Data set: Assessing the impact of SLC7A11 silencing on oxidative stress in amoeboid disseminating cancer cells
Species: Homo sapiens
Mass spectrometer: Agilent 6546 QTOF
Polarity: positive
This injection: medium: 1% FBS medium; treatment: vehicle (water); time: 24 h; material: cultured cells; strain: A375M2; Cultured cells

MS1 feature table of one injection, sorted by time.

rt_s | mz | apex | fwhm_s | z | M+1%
450 | 159.075 | 9.3e3 | 5 | - | -
450 | 508.001 | 5.9e3 | 10 | - | -
451 | 160.060 | 1.7e4 | 6 | - | -
451 | 370.127 | 8.4e3 | 4 | - | -
451 | 114.091 | 7.1e3 | 5 | - | -
451 | 233.112 | 6.3e3 | 5 | - | -
452 | 239.102 | 3.3e4 | 5 | 1 | 16
452 | 256.165 | 3.0e4 | 5 | - | -
452 | 182.057 | 2.4e4 | 7 | - | -
452 | 212.110 | 2.1e4 | 5 | - | -
452 | 258.115 | 1.6e4 | 6 | - | -
452 | 197.128 | 1.3e4 | 5 | - | -
452 | 285.104 | 1.3e4 | 5 | - | -
452 | 130.086 | 7.8e3 | 6 | - | -
452 | 678.948 | 6.5e3 | 7 | - | -
452 | 158.080 | 6.1e3 | 19 | - | -
452 | 410.274 | 5.8e3 | 9 | - | -
453 | 259.091 | 3.5e4 | 6 | - | -
453 | 281.073 | 3.3e4 | 6 | 1 | 15
453 | 173.078 | 1.1e4 | 5 | - | -
453 | 287.122 | 1.0e4 | 5 | - | -
453 | 473.001 | 9.3e3 | 6 | - | -
453 | 231.096 | 9.2e3 | 6 | - | -
453 | 442.239 | 9.1e3 | 6 | - | -
453 | 150.054 | 9.1e3 | 4 | - | -
453 | 229.117 | 8.9e3 | 6 | - | -
453 | 214.070 | 8.4e3 | 8 | - | -
453 | 305.146 | 8.2e3 | 8 | - | -
453 | 303.055 | 6.2e3 | 6 | - | -
454 | 304.149 | 3.6e4 | 5 | - | -
454 | 259.128 | 2.5e4 | 6 | - | -
454 | 153.065 | 2.5e4 | 7 | 1 | 12
454 | 182.044 | 1.7e4 | 11 | - | -
454 | 656.966 | 1.2e4 | 8 | - | -
454 | 175.107 | 8.0e3 | 5 | - | -
454 | 172.060 | 7.7e3 | 5 | - | -
454 | 385.218 | 7.0e3 | 10 | - | -
454 | 253.048 | 6.8e3 | 8 | - | -
454 | 502.986 | 6.0e3 | 12 | - | -
455 | 634.985 | 3.6e4 | 7 | 1 | 18
455 | 190.070 | 2.2e4 | 5 | - | -
455 | 481.004 | 1.7e4 | 8 | 1 | 17
455 | 401.007 | 1.6e4 | 6 | - | -
455 | 566.843 | 1.3e4 | 48 | - | -
455 | 237.120 | 1.2e4 | 4 | - | -
455 | 182.109 | 1.2e4 | 7 | - | -
455 | 144.065 | 1.2e4 | 6 | - | -
455 | 496.970 | 1.1e4 | 7 | - | -
455 | 511.196 | 1.1e4 | 7 | - | -
455 | 725.104 | 9.7e3 | 6 | 1 | 36
455 | 321.102 | 8.6e3 | 4 | - | -
455 | 262.164 | 8.3e3 | 4 | - | -
455 | 465.035 | 8.1e3 | 7 | - | -
455 | 173.091 | 7.8e3 | 6 | - | -
455 | 672.933 | 7.6e3 | 7 | - | -
455 | 197.089 | 7.4e3 | 6 | - | -
455 | 917.037 | 7.3e3 | 5 | - | -
455 | 533.179 | 7.2e3 | 6 | - | -
455 | 901.064 | 5.6e3 | 6 | - | -
455 | 223.068 | 5.5e3 | 6 | - | -
456 | 139.086 | 3.5e4 | 7 | - | -
456 | 703.127 | 3.1e4 | 4 | 1 | 28
456 | 439.112 | 2.4e4 | 5 | 1 | 17
456 | 239.033 | 2.2e4 | 8 | - | -
456 | 443.045 | 1.9e4 | 7 | 1 | 22
456 | 269.109 | 1.7e4 | 9 | - | -
456 | 185.091 | 1.7e4 | 8 | - | -
456 | 771.269 | 1.6e4 | 3 | - | -
456 | 159.064 | 1.5e4 | 5 | - | -
456 | 414.996 | 1.4e4 | 7 | - | -
456 | 146.080 | 1.2e4 | 7 | - | -
456 | 102.055 | 1.1e4 | 6 | - | -
456 | 527.164 | 1.0e4 | 6 | - | -
456 | 285.038 | 1.0e4 | 8 | - | -
456 | 137.071 | 1.0e4 | 5 | - | -
456 | 445.034 | 1.0e4 | 8 | - | -
456 | 110.975 | 9.1e3 | 11 | - | -
456 | 483.138 | 9.0e3 | 4 | - | -
456 | 423.135 | 8.8e3 | 3 | - | -
456 | 620.997 | 8.7e3 | 7 | - | -
456 | 689.138 | 7.4e3 | 4 | - | -
456 | 111.091 | 7.3e3 | 7 | - | -
456 | 399.019 | 7.0e3 | 7 | - | -
456 | 281.110 | 6.5e3 | 6 | - | -
456 | 154.049 | 5.7e3 | 9 | - | -
456 | 619.009 | 5.7e3 | 4 | - | -
456 | 144.101 | 5.6e3 | 4 | - | -
456 | 352.933 | 5.6e3 | 10 | - | -
457 | 731.122 | 1.7e4 | 5 | - | -
457 | 555.159 | 1.7e4 | 5 | - | -
457 | 101.070 | 9.1e3 | 10 | - | -
457 | 753.103 | 6.8e3 | 4 | - | -
457 | 270.061 | 6.5e3 | 6 | - | -
457 | 799.264 | 6.0e3 | 5 | - | -
457 | 186.057 | 5.5e3 | 4 | - | -
458 | 376.146 | 3.2e4 | 5 | 1 | 19
458 | 113.005 | 3.1e4 | 5 | - | -
458 | 198.962 | 7.8e3 | 15 | - | -
459 | 759.116 | 3.1e4 | 5 | 1 | 32
459 | 662.980 | 2.8e4 | 6 | 1 | 20
459 | 153.102 | 2.3e4 | 7 | - | -
459 | 567.183 | 2.3e4 | 4 | 1 | 28
459 | 471.040 | 2.2e4 | 6 | 1 | 30
459 | 493.033 | 1.6e4 | 6 | - | -
459 | 210.105 | 1.5e4 | 7 | - | -
459 | 535.197 | 1.4e4 | 5 | - | -
459 | 374.914 | 1.3e4 | 24 | - | -
459 | 256.112 | 1.3e4 | 7 | - | -
459 | 354.164 | 1.3e4 | 6 | - | -
459 | 781.096 | 1.2e4 | 5 | - | -
459 | 136.039 | 1.2e4 | 6 | - | -
459 | 108.044 | 1.2e4 | 6 | - | -
459 | 249.054 | 1.1e4 | 5 | - | -
459 | 589.169 | 1.1e4 | 5 | - | -
459 | 122.059 | 9.7e3 | 5 | - | -
459 | 125.070 | 9.4e3 | 8 | - | -
459 | 143.089 | 9.0e3 | 5 | - | -
459 | 174.075 | 8.7e3 | 7 | - | -
459 | 797.063 | 8.7e3 | 5 | - | -
459 | 401.201 | 8.1e3 | 6 | - | -
459 | 765.129 | 7.2e3 | 4 | - | -
459 | 138.053 | 6.3e3 | 7 | - | -
459 | 519.173 | 6.3e3 | 4 | - | -
459 | 957.056 | 6.1e3 | 5 | - | -
459 | 648.993 | 5.6e3 | 6 | - | -
460 | 169.133 | 3.6e4 | 5 | 1 | 10
460 | 473.029 | 1.8e4 | 5 | - | -
460 | 455.027 | 1.3e4 | 6 | 1 | 18
460 | 279.071 | 1.3e4 | 8 | - | -
460 | 551.164 | 1.1e4 | 4 | - | -
460 | 524.965 | 9.9e3 | 6 | - | -
460 | 557.179 | 9.2e3 | 5 | - | -
460 | 279.100 | 8.9e3 | 5 | - | -
460 | 525.191 | 8.5e3 | 4 | - | -
460 | 727.125 | 8.4e3 | 4 | - | -
460 | 973.027 | 6.9e3 | 6 | - | -
460 | 787.115 | 6.4e3 | 5 | - | -
460 | 115.086 | 5.9e3 | 10 | - | -
460 | 441.039 | 5.4e3 | 5 | - | -
461 | 124.075 | 3.2e4 | 5 | - | -
461 | 379.233 | 9.7e3 | 4 | - | -
461 | 477.008 | 5.5e3 | 4 | - | -
461 | 233.098 | 5.4e3 | 7 | - | -
462 | 155.117 | 3.1e4 | 5 | - | -
462 | 122.096 | 2.8e4 | 5 | 1 | 8
462 | 243.132 | 1.2e4 | 5 | - | -
462 | 271.212 | 1.2e4 | 7 | - | -
462 | 418.241 | 9.8e3 | 4 | - | -
462 | 112.111 | 6.6e3 | 8 | - | -
462 | 296.120 | 5.8e3 | 4 | - | -
463 | 160.075 | 1.4e4 | 5 | - | -
463 | 158.044 | 8.8e3 | 4 | - | -
463 | 158.968 | 6.3e3 | 12 | - | -
464 | 231.133 | 3.0e4 | 6 | 1 | 9
464 | 352.110 | 2.6e4 | 7 | 1 | 17
464 | 148.060 | 1.2e4 | 5 | - | -
464 | 485.356 | 1.2e4 | 4 | - | -
464 | 210.195 | 7.9e3 | 4 | - | -
464 | 230.889 | 7.4e3 | 37 | - | -
465 | 136.061 | 1.7e4 | 7 | - | -
465 | 460.983 | 1.3e4 | 5 | - | -
465 | 199.143 | 1.2e4 | 5 | - | -
465 | 291.037 | 1.0e4 | 4 | - | -
465 | 110.008 | 8.0e3 | 40 | - | -
465 | 126.127 | 7.9e3 | 8 | - | -
466 | 218.047 | 1.7e4 | 5 | - | -
466 | 269.148 | 1.4e4 | 4 | - | -
466 | 291.099 | 1.4e4 | 10 | - | -
466 | 300.154 | 1.2e4 | 5 | - | -
466 | 300.164 | 1.0e4 | 10 | - | -
466 | 285.020 | 8.9e3 | 5 | - | -
466 | 186.057 | 8.5e3 | 5 | - | -
466 | 466.264 | 7.3e3 | 4 | - | -
466 | 110.026 | 7.1e3 | 6 | - | -
466 | 112.075 | 6.3e3 | 5 | - | -
466 | 160.022 | 5.9e3 | 4 | - | -
467 | 294.105 | 3.6e4 | 6 | - | -
467 | 182.044 | 1.9e4 | 5 | - | -
467 | 232.080 | 1.9e4 | 5 | - | -
467 | 414.269 | 1.9e4 | 4 | 1 | 20
467 | 508.997 | 1.7e4 | 7 | 1 | 25
467 | 259.128 | 1.2e4 | 5 | - | -
467 | 136.038 | 9.3e3 | 6 | - | -
467 | 287.122 | 7.4e3 | 5 | - | -
467 | 231.096 | 6.7e3 | 5 | - | -
467 | 233.088 | 5.7e3 | 5 | - | -
467 | 277.089 | 5.6e3 | 6 | - | -
467 | 706.942 | 5.4e3 | 8 | - | -
468 | 277.078 | 3.6e4 | 7 | 1 | 19
468 | 583.153 | 2.9e4 | 4 | 1 | 27
468 | 662.980 | 2.8e4 | 6 | - | -
468 | 277.138 | 1.8e4 | 6 | - | -
468 | 471.040 | 1.7e4 | 6 | - | -
468 | 473.029 | 1.7e4 | 6 | - | -
468 | 759.116 | 1.7e4 | 4 | - | -
468 | 225.122 | 1.4e4 | 5 | - | -
468 | 210.104 | 1.4e4 | 9 | - | -
468 | 204.085 | 1.4e4 | 5 | - | -
468 | 589.170 | 1.4e4 | 4 | - | -
468 | 493.032 | 1.3e4 | 6 | - | -
468 | 524.964 | 1.3e4 | 6 | - | -
468 | 567.183 | 1.1e4 | 4 | - | -
468 | 684.959 | 1.1e4 | 8 | - | -
468 | 392.300 | 9.3e3 | 5 | - | -
468 | 343.092 | 8.8e3 | 6 | - | -
468 | 700.927 | 8.6e3 | 6 | - | -
468 | 781.096 | 8.5e3 | 4 | - | -
468 | 515.016 | 7.1e3 | 7 | - | -
468 | 219.007 | 6.6e3 | 6 | - | -
468 | 293.043 | 6.6e3 | 8 | - | -
468 | 668.996 | 6.5e3 | 6 | - | -
468 | 495.011 | 6.3e3 | 6 | - | -
468 | 787.114 | 6.0e3 | 4 | - | -
468 | 648.992 | 5.8e3 | 6 | - | -
468 | 957.055 | 5.7e3 | 4 | - | -
469 | 326.076 | 2.1e4 | 5 | - | -
469 | 252.169 | 1.1e4 | 5 | - | -
469 | 530.980 | 7.5e3 | 7 | - | -
469 | 266.185 | 7.3e3 | 4 | - | -
469 | 429.208 | 6.1e3 | 4 | - | -
469 | 265.049 | 6.1e3 | 4 | - | -
470 | 304.095 | 3.6e4 | 5 | 1 | 13
470 | 237.084 | 1.2e4 | 4 | - | -
470 | 328.099 | 1.1e4 | 8 | - | -
470 | 402.149 | 1.1e4 | 5 | - | -
470 | 287.068 | 8.3e3 | 4 | - | -
471 | 117.931 | 1.2e4 | 24 | - | -
471 | 228.923 | 6.9e3 | 27 | - | -
471 | 270.180 | 6.6e3 | 4 | - | -
472 | 227.138 | 3.6e4 | 5 | 1 | 15
472 | 102.925 | 2.6e4 | 36 | - | -
472 | 116.941 | 2.0e4 | 36 | - | -
472 | 146.972 | 1.9e4 | 4 | - | -
472 | 105.953 | 1.7e4 | 5 | - | -
472 | 278.905 | 9.7e3 | 36 | - | -
472 | 148.970 | 8.3e3 | 7 | - | -
472 | 104.950 | 8.2e3 | 4 | - | -
472 | 456.826 | 8.1e3 | 26 | - | -
472 | 126.936 | 6.8e3 | 18 | - | -
472 | 118.947 | 6.1e3 | 24 | - | -
472 | 106.948 | 5.9e3 | 5 | - | -
473 | 428.827 | 2.0e4 | 36 | - | -
473 | 458.180 | 1.6e4 | 5 | - | -
473 | 140.949 | 1.0e4 | 26 | - | -
473 | 460.179 | 9.9e3 | 5 | - | -
473 | 109.943 | 8.7e3 | 36 | - | -
473 | 154.086 | 7.8e3 | 5 | - | -
473 | 372.870 | 7.1e3 | 27 | - | -
473 | 258.881 | 7.0e3 | 16 | - | -
473 | 229.154 | 6.9e3 | 8 | - | -
473 | 282.892 | 5.9e3 | 23 | - | -
474 | 218.939 | 2.5e4 | 37 | - | -
474 | 334.145 | 1.2e4 | 5 | - | -
474 | 346.123 | 7.6e3 | 6 | - | -
474 | 176.979 | 5.9e3 | 35 | - | -
475 | 448.983 | 3.6e4 | 5 | 1 | 15
475 | 319.026 | 2.0e4 | 5 | 1 | 19
475 | 153.995 | 1.7e4 | 6 | - | -
475 | 470.965 | 1.2e4 | 5 | - | -
475 | 624.946 | 1.1e4 | 6 | - | -
475 | 303.048 | 1.1e4 | 5 | - | -
475 | 432.139 | 8.9e3 | 5 | - | -
475 | 220.055 | 8.0e3 | 5 | - | -
475 | 433.007 | 7.8e3 | 4 | - | -
475 | 137.985 | 7.6e3 | 6 | - | -
475 | 100.111 | 7.0e3 | 5 | - | -
475 | 172.005 | 6.9e3 | 7 | - | -
475 | 455.001 | 6.9e3 | 5 | - | -
475 | 254.047 | 6.3e3 | 4 | - | -
475 | 136.006 | 5.6e3 | 4 | - | -
476 | 155.081 | 3.5e4 | 11 | 1 | 12
476 | 418.240 | 1.3e4 | 6 | 1 | 33
476 | 646.927 | 6.8e3 | 5 | - | -
476 | 138.022 | 5.6e3 | 5 | - | -
477 | 198.940 | 2.2e4 | 36 | - | -
477 | 398.873 | 1.2e4 | 34 | - | -
477 | 302.891 | 1.1e4 | 35 | - | -
477 | 414.839 | 9.6e3 | 35 | - | -
477 | 118.927 | 5.7e3 | 35 | - | -
477 | 304.885 | 5.5e3 | 20 | - | -
478 | 218.054 | 2.2e4 | 6 | 1 | 14
478 | 434.844 | 1.3e4 | 22 | - | -
478 | 202.106 | 1.2e4 | 6 | - | -
478 | 102.091 | 1.2e4 | 5 | - | -
479 | 236.899 | 3.5e4 | 34 | - | -
479 | 246.933 | 2.6e4 | 36 | - | -
479 | 376.892 | 1.6e4 | 53 | - | -
479 | 180.929 | 1.6e4 | 35 | - | -
479 | 345.236 | 1.3e4 | 5 | - | -
479 | 239.966 | 1.1e4 | 37 | 1 | 18
479 | 196.916 | 9.3e3 | 46 | - | -
479 | 218.888 | 8.0e3 | 25 | - | -
479 | 136.930 | 6.8e3 | 18 | - | -
479 | 450.810 | 6.5e3 | 14 | - | -
479 | 521.332 | 5.9e3 | 4 | - | -
479 | 123.116 | 5.8e3 | 4 | - | -
479 | 218.910 | 5.5e3 | 28 | - | -
480 | 412.861 | 2.4e4 | 35 | - | -
480 | 289.686 | 1.5e4 | 6 | 2 | 31
480 | 429.233 | 8.3e3 | 12 | - | -
480 | 590.801 | 6.0e3 | 26 | - | -
481 | 186.075 | 3.2e4 | 5 | - | -
481 | 227.138 | 2.1e4 | 5 | - | -
481 | 112.111 | 1.4e4 | 6 | - | -
481 | 610.389 | 1.2e4 | 7 | 1 | 35
481 | 298.869 | 1.0e4 | 24 | - | -
481 | 266.112 | 1.0e4 | 5 | - | -
481 | 245.185 | 9.3e3 | 4 | - | -
481 | 140.070 | 6.7e3 | 5 | - | -
482 | 167.080 | 3.6e4 | 5 | - | -
482 | 455.027 | 3.5e4 | 5 | 1 | 14
482 | 503.209 | 3.1e4 | 5 | 1 | 28
482 | 304.095 | 2.6e4 | 5 | - | -
482 | 477.008 | 1.6e4 | 6 | - | -
482 | 153.101 | 1.4e4 | 5 | - | -
482 | 279.065 | 1.3e4 | 6 | - | -
482 | 441.038 | 1.3e4 | 5 | - | -
482 | 325.069 | 1.2e4 | 5 | - | -
482 | 201.068 | 1.2e4 | 5 | - | -
482 | 630.990 | 1.2e4 | 5 | - | -
482 | 309.092 | 1.0e4 | 4 | - | -
482 | 116.070 | 9.4e3 | 8 | - | -
482 | 439.050 | 9.4e3 | 5 | - | -
482 | 168.065 | 9.0e3 | 5 | - | -
482 | 652.968 | 8.1e3 | 5 | - | -
482 | 287.068 | 8.0e3 | 4 | - | -
482 | 122.059 | 6.3e3 | 7 | - | -
482 | 519.173 | 5.7e3 | 4 | - | -
482 | 674.953 | 5.6e3 | 4 | - | -
483 | 326.076 | 1.1e4 | 6 | - | -
483 | 321.227 | 7.3e3 | 5 | - | -
483 | 492.974 | 6.7e3 | 5 | - | -
483 | 498.991 | 6.1e3 | 5 | - | -
483 | 236.909 | 5.7e3 | 14 | - | -
484 | 187.143 | 2.1e4 | 5 | - | -
484 | 390.131 | 8.2e3 | 5 | - | -
484 | 453.280 | 8.2e3 | 3 | - | -
484 | 336.151 | 7.0e3 | 6 | - | -
484 | 521.306 | 6.4e3 | 4 | - | -
484 | 604.789 | 6.3e3 | 35 | - | -
485 | 441.329 | 1.2e4 | 4 | - | -
485 | 336.121 | 1.0e4 | 5 | - | -
485 | 176.091 | 7.3e3 | 5 | - | -
486 | 210.049 | 2.8e4 | 6 | 1 | 10
486 | 235.073 | 2.1e4 | 5 | - | -
486 | 242.916 | 1.6e4 | 23 | - | -
486 | 417.942 | 1.1e4 | 4 | - | -
486 | 190.016 | 9.7e3 | 5 | - | -
486 | 234.060 | 9.4e3 | 4 | - | -
486 | 366.007 | 9.2e3 | 5 | - | -
486 | 588.823 | 7.9e3 | 36 | - | -
486 | 449.222 | 7.9e3 | 4 | - | -
486 | 471.204 | 7.5e3 | 4 | - | -
487 | 401.976 | 2.0e4 | 5 | 1 | 20
487 | 204.032 | 1.9e4 | 4 | - | -
487 | 369.111 | 1.5e4 | 4 | - | -
487 | 364.018 | 1.2e4 | 5 | 1 | 29
487 | 104.049 | 1.1e4 | 5 | - | -
487 | 165.030 | 1.1e4 | 6 | - | -
487 | 117.057 | 1.1e4 | 4 | - | -
487 | 101.038 | 9.2e3 | 5 | - | -
487 | 148.075 | 9.0e3 | 4 | - | -
487 | 577.939 | 8.9e3 | 4 | - | -
487 | 423.959 | 8.6e3 | 5 | - | -
487 | 250.038 | 6.9e3 | 5 | - | -
487 | 555.958 | 6.9e3 | 5 | - | -
487 | 632.787 | 6.4e3 | 21 | - | -
487 | 599.920 | 6.4e3 | 4 | - | -
487 | 106.065 | 5.9e3 | 5 | - | -
488 | 154.086 | 8.9e3 | 4 | - | -
488 | 277.124 | 6.2e3 | 8 | - | -
488 | 440.860 | 5.7e3 | 26 | - | -
489 | 129.138 | 2.1e4 | 4 | - | -
489 | 328.269 | 1.9e4 | 5 | 1 | 19
489 | 231.083 | 1.8e4 | 5 | - | -
489 | 112.111 | 1.3e4 | 5 | - | -
489 | 182.104 | 1.2e4 | 4 | - | -
489 | 125.036 | 1.0e4 | 10 | - | -
489 | 371.202 | 9.6e3 | 3 | - | -
489 | 174.148 | 7.5e3 | 5 | - | -
489 | 475.298 | 5.9e3 | 4 | - | -
490 | 346.221 | 2.7e4 | 5 | - | -
490 | 549.146 | 6.2e3 | 5 | - | -
491 | 258.072 | 3.5e4 | 6 | - | -
491 | 124.075 | 2.8e4 | 5 | - | -
491 | 128.001 | 2.5e4 | 5 | - | -
491 | 653.137 | 2.5e4 | 3 | - | -
491 | 609.990 | 2.0e4 | 5 | 1 | 16
491 | 224.088 | 1.9e4 | 5 | - | -
491 | 420.039 | 1.8e4 | 5 | - | -
491 | 204.039 | 1.8e4 | 11 | - | -
491 | 440.043 | 1.7e4 | 5 | - | -
491 | 418.050 | 1.6e4 | 5 | - | -
491 | 103.075 | 1.5e4 | 3 | - | -
491 | 471.974 | 1.4e4 | 5 | - | -
491 | 116.034 | 1.3e4 | 5 | - | -
491 | 261.089 | 1.2e4 | 4 | - | -
491 | 160.096 | 9.9e3 | 5 | - | -
491 | 153.051 | 8.2e3 | 4 | - | -
491 | 616.005 | 8.1e3 | 5 | - | -
